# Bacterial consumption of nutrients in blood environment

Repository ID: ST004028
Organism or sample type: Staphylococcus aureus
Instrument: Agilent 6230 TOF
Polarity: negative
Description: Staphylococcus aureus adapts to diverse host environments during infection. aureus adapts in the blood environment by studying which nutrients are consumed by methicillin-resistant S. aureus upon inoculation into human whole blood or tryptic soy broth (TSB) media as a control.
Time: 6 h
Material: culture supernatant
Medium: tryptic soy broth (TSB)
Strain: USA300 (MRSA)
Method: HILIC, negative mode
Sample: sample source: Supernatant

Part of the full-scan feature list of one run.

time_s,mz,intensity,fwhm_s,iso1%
304,366.178,4.1e5,36,18
304,473.208,3.6e5,17,26
304,553.232,2.1e5,7,35
304,388.172,2.0e5,9,-
304,374.156,1.9e5,10,22
304,292.140,1.7e5,14,-
304,293.116,1.3e5,7,-
304,279.099,1.1e5,9,-
304,379.173,5.7e4,10,-
304,505.242,5.5e4,5,-
304,389.184,5.1e4,9,-
304,491.238,5.1e4,6,-
305,132.029,8.7e5,8,5
305,330.185,2.3e5,10,-
305,253.095,1.1e5,7,15
305,412.114,6.5e4,5,-
305,887.468,6.4e4,7,51
305,393.190,6.0e4,19,-
305,590.328,5.4e4,20,-
306,146.045,5.7e5,8,6
306,231.097,2.8e5,6,-
306,231.130,2.6e5,10,-
306,517.215,1.5e5,6,-
306,316.156,1.4e5,6,-
306,459.229,1.4e5,9,26
306,419.212,1.1e5,8,-
306,463.235,8.3e4,4,-
306,545.282,7.2e4,8,-
306,433.228,6.4e4,6,-
306,391.206,5.6e4,12,-
306,170.022,5.4e4,4,-
306,523.218,5.2e4,7,-
307,602.283,1.8e5,6,39
307,346.159,1.4e5,6,19
307,275.087,1.4e5,6,15
307,261.072,1.1e5,4,14
307,756.396,1.0e5,5,47
307,463.154,7.9e4,3,-
307,618.266,6.6e4,3,-
307,556.312,6.1e4,7,-
307,342.165,5.5e4,4,-
307,643.336,5.1e4,5,-
309,504.299,6.3e4,6,-
309,435.241,5.4e4,4,-
311,383.229,5.5e5,6,22
311,217.117,4.7e5,8,11
311,560.275,4.6e5,7,29
311,134.046,2.8e5,3,-
311,180.051,2.0e5,3,-
311,173.092,1.7e5,4,-
311,528.282,1.4e5,4,33
311,318.165,1.3e5,7,14
311,248.039,1.0e5,9,-
311,244.129,9.0e4,4,-
311,203.102,8.7e4,4,-
311,213.123,6.1e4,4,-
311,258.144,5.8e4,4,-
311,288.154,5.5e4,5,-
315,860.846,7.0e4,47,16
315,928.833,5.7e4,44,-
316,656.884,1.4e5,73,13
316,724.871,1.1e5,66,-
316,792.858,9.0e4,56,-
318,248.959,1.1e6,9,6
318,180.972,8.5e5,9,4
318,316.947,7.2e5,7,7
318,384.934,5.1e5,7,7
318,452.921,3.2e5,9,8
318,520.909,2.4e5,63,10
318,588.896,1.8e5,65,11
318,184.058,1.1e5,6,8
318,252.045,7.2e4,6,-
318,388.020,5.5e4,6,11
318,320.033,5.4e4,6,12
330,549.166,1.1e5,12,24
338,170.042,7.2e4,11,-
366,156.026,1.1e5,22,-
372,224.014,7.4e4,22,-
376,112.039,7.8e4,74,-
376,260.124,5.4e4,26,15
379,135.970,1.2e5,75,-
385,132.922,1.1e5,83,-
388,144.922,2.0e5,58,13
388,134.865,5.1e4,52,-
400,713.472,3.4e5,15,40
400,791.488,2.2e5,15,43
401,723.501,3.3e5,16,46
410,363.127,5.1e4,25,-
419,175.071,1.2e5,15,-
426,309.132,9.1e4,7,14
427,319.161,7.1e5,6,15
427,387.148,4.2e5,6,17
427,273.155,8.8e4,6,15
441,131.045,1.0e5,16,7
451,711.219,1.0e5,10,29
451,795.180,6.4e4,11,32
468,196.945,8.6e4,118,-
478,128.958,3.2e5,101,-
483,966.000,4.7e5,205,-
486,967.003,1.0e5,204,-
501,216.933,5.7e4,65,-
522,174.087,6.8e4,13,-
525,949.669,1.3e5,14,58
525,939.640,1.1e5,14,53
525,1017.656,7.3e4,15,60
527,264.933,7.7e4,103,-
528,298.150,1.2e5,31,17
530,366.138,7.0e4,37,19
538,119.035,1.6e5,108,-
542,279.108,1.2e5,34,20
543,242.113,9.1e4,22,-
543,112.039,6.4e4,103,-
544,214.047,1.5e5,11,7
546,180.971,1.4e5,56,-
547,728.343,5.7e4,11,45
550,403.182,1.7e5,15,22
553,499.251,6.0e4,11,27
553,292.064,5.4e4,35,-
554,164.037,9.2e4,11,9
556,543.277,3.4e5,11,29
559,506.235,1.7e5,10,29
560,542.212,6.8e4,11,-
563,317.145,6.5e5,9,15
564,353.122,9.3e4,10,18
571,265.093,6.0e5,9,15
571,586.283,2.9e5,10,30
571,339.106,1.9e5,8,15
571,301.069,1.8e5,8,15
571,379.086,1.6e5,7,16
571,303.129,1.0e5,10,16
571,503.192,8.6e4,7,26
572,613.265,1.3e5,10,32
572,541.228,6.0e4,7,29
575,494.228,5.2e4,9,29
576,292.105,1.3e5,10,14
576,256.129,1.2e5,10,15
578,355.101,1.9e5,11,14
578,319.124,1.9e5,11,16
578,559.235,9.9e4,12,29
578,557.224,8.4e4,11,25
583,321.080,1.4e5,21,-
583,549.215,1.3e5,9,29
584,237.090,5.8e5,113,-
584,243.064,1.0e5,17,11
584,237.983,9.2e4,128,10
587,269.080,9.3e5,27,16
590,471.202,3.6e5,28,25
590,296.098,1.3e5,32,18
590,1077.594,9.4e4,14,64
590,233.101,8.0e4,25,17
591,279.108,2.2e5,21,17
595,347.096,1.8e6,32,17
602,414.198,1.6e5,9,22
602,351.091,8.7e4,15,-
607,180.972,8.8e4,62,5
612,144.922,1.9e5,108,-
612,628.306,1.4e5,14,33
615,399.154,1.3e5,11,20
617,337.075,4.5e5,17,15
617,259.059,2.3e5,17,12
618,461.181,9.1e4,19,24
618,286.078,6.3e4,15,13
619,135.970,1.5e5,109,-
620,626.297,5.3e5,11,33
623,132.922,7.2e4,112,-
625,134.864,1.2e5,106,-
625,134.889,9.4e4,88,10
628,80.975,1.4e6,96,1
628,61.988,2.0e5,120,-
628,132.867,1.1e5,104,-
633,955.971,3.3e5,138,-
634,957.969,1.1e5,138,22
637,429.128,9.1e4,7,24
639,956.974,6.5e4,139,-
640,676.305,5.5e4,8,35
641,286.070,4.9e5,8,13
641,364.086,4.3e5,8,16
641,488.192,1.9e5,9,24
641,313.089,8.5e4,10,14
641,296.097,5.0e4,9,-
642,660.310,8.9e4,7,35
643,208.971,8.2e4,83,10
648,532.236,7.8e4,7,26
650,300.085,4.9e5,7,15
650,378.102,3.0e5,7,16
650,502.208,1.6e5,6,26
650,327.105,7.7e4,6,15
651,275.123,1.2e5,5,15
657,580.309,8.7e5,5,31
659,698.310,7.2e4,8,34
662,305.078,6.3e4,104,-
663,102.956,7.7e4,93,-
664,248.959,5.2e5,94,5
665,373.065,2.3e5,26,-
665,295.049,1.4e5,76,-
665,297.046,5.4e4,79,-
666,497.171,6.8e4,74,-
668,238.092,6.2e4,112,-
668,322.068,6.2e4,60,-
669,96.960,1.5e5,74,-
